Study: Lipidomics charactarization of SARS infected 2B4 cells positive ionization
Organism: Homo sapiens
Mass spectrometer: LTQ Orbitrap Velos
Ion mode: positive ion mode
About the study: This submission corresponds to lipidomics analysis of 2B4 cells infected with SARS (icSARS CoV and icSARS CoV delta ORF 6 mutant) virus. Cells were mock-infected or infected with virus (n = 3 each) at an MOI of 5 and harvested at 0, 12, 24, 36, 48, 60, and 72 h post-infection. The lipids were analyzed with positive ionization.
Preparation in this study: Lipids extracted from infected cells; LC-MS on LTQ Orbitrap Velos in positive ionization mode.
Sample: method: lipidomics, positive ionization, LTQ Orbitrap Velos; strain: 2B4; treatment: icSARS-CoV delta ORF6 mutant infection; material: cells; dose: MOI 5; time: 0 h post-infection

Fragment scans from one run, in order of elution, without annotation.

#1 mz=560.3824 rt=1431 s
177.0415:9 417.2157:14 419.3605:26 501.2708:10 504.3134:22 514.4185:9 524.3642:9 542.3416:100 543.3420:88 551.3584:10

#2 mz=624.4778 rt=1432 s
140.9650:4 237.0552:5 281.0899:27 332.2614:4 337.1495:100 338.1842:8 414.2342:10 606.3902:6 624.4755:41

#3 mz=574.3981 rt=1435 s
306.1479:33 313.2284:65 314.2806:51 518.3026:28 530.5586:13 538.5099:15 556.3544:96 557.3726:100 565.3734:20 566.0729:16

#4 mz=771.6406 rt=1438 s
244.1534:21 432.2861:22 433.3139:38 459.3024:37 460.3631:28 599.5182:22 630.5445:18 673.6371:20 753.6027:100 754.5851:43

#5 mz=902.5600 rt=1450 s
603.7463:5 642.6100:10 685.5350:7 690.6803:5 717.5854:6 817.5771:11 846.5171:7 866.7668:12 884.5701:100 885.6543:28

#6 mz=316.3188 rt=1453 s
106.0484:3 259.1592:1 260.0960:1 270.2219:7 296.3295:1 297.2885:16 298.2485:19 316.3224:100

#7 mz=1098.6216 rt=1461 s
289.1094:12 549.2990:32 573.3178:8 793.3559:9 833.4493:100 857.4076:37 909.4335:8 965.5146:6 983.4839:9 1081.6138:9

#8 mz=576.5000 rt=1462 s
237.1541:18 238.1707:11 265.2003:20 266.2167:18 322.2653:6 502.4588:11 520.3153:8 558.3661:26 559.3545:6 576.4973:100

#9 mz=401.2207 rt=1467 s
345.1509:100 383.2944:9

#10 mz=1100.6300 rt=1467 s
549.3745:18 550.3296:23 551.2739:13 833.4346:17 834.4940:54 835.4811:100 858.5412:19 859.4791:45 911.5472:13 1083.6129:11

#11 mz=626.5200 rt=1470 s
203.1272:4 269.1868:7 313.2416:5 339.2779:100 340.2621:47 369.2450:5 626.5198:8

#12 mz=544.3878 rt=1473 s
184.0177:41 485.3494:16 487.3127:9 488.3135:55 498.4138:10 508.3837:12 509.3484:24 525.5112:11 526.3842:100 527.3845:49
